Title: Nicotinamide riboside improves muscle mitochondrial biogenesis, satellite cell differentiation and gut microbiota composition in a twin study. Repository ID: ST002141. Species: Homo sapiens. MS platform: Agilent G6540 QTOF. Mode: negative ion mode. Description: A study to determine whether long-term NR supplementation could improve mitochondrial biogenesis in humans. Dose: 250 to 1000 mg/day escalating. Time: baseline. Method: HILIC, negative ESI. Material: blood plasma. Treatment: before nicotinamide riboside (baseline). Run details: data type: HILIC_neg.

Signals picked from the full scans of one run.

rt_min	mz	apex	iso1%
0.10	1033.006	1.2e3	-
0.10	190.929	1.1e3	-
0.11	734.997	1.8e3	-
0.11	1273.011	1.0e3	-
0.12	767.002	1.5e3	-
0.12	286.989	1.5e3	-
0.13	921.004	1.5e3	-
0.13	212.994	1.4e3	-
0.14	380.989	1.8e3	-
0.15	936.998	1.4e3	-
0.17	915.002	1.3e3	-
0.19	274.977	1.7e3	-
0.20	252.986	1.2e3	-
0.20	1103.011	1.2e3	-
0.21	937.005	1.3e3	-
0.21	948.996	1.1e3	-
0.22	284.994	1.8e3	-
0.22	446.999	1.6e3	-
0.22	865.008	1.6e3	-
0.22	272.992	1.3e3	-
0.22	965.004	1.2e3	-
0.23	577.000	1.7e3	-
0.25	883.004	1.6e3	-
0.25	236.996	1.4e3	-
0.25	1026.999	1.1e3	-
0.26	278.992	1.4e3	-
0.26	1007.005	1.1e3	-
0.28	234.985	1.1e3	-
0.29	841.002	1.6e3	-
0.29	272.995	1.6e3	-
0.29	578.992	1.5e3	-
0.29	1159.008	1.2e3	-
0.29	134.865	1.2e3	-
0.29	1069.002	1.1e3	-
0.30	903.000	1.3e3	-
0.31	284.992	1.7e3	-
0.31	1087.012	1.1e3	-
0.32	260.996	1.5e3	-
0.32	254.991	1.3e3	-
0.32	232.986	1.2e3	-
0.32	1057.003	1.1e3	-
0.32	211.000	1.1e3	-
0.33	595.002	1.7e3	-
0.34	1044.999	1.1e3	-
0.35	304.993	1.8e3	-
0.35	266.990	1.7e3	-
0.35	805.002	1.6e3	-
0.35	320.993	1.5e3	-
0.36	878.996	1.6e3	-
0.37	328.992	1.6e3	-
0.37	985.007	1.1e3	-
0.38	951.004	1.4e3	-
0.39	494.997	1.8e3	-
0.39	838.996	1.5e3	-
0.39	282.998	1.1e3	-
0.41	656.998	1.7e3	-
0.42	254.989	1.5e3	-
0.42	725.006	1.4e3	-
0.42	877.002	1.4e3	-
0.42	891.002	1.3e3	-
0.43	767.000	1.8e3	-
0.43	707.006	1.5e3	-
0.43	305.000	1.3e3	-
0.44	913.002	1.7e3	-
0.44	288.992	1.6e3	-
0.44	949.009	1.6e3	-
0.44	959.005	1.4e3	-
0.44	1035.007	1.2e3	-
0.46	759.001	1.8e3	-
0.46	209.003	1.2e3	-
0.46	1061.012	1.2e3	-
0.46	1049.007	1.1e3	-
0.46	1083.004	1.0e3	-
0.48	991.008	1.3e3	-
0.48	977.007	1.1e3	-
0.49	969.015	1.6e3	-
0.49	897.003	1.4e3	-
0.49	1065.007	1.3e3	-
0.49	886.998	1.2e3	-
0.49	132.868	1.1e3	-
0.50	863.002	1.7e3	-
0.50	765.002	1.7e3	-
0.50	691.005	1.5e3	-
0.50	1031.005	1.3e3	-
0.50	271.002	1.2e3	-
0.51	398.998	1.7e3	-
0.51	246.985	1.7e3	-
0.51	236.979	1.2e3	-
0.52	922.996	1.3e3	-
0.52	971.005	1.3e3	-
0.52	949.005	1.2e3	-
0.52	1037.006	1.1e3	-
0.53	943.005	1.4e3	-
0.53	157.871	1.2e3	-
0.54	330.983	1.7e3	-
0.54	330.999	1.6e3	-
0.54	242.992	1.4e3	-
0.54	917.004	1.3e3	-
0.54	182.989	1.2e3	-
0.54	983.001	1.1e3	-
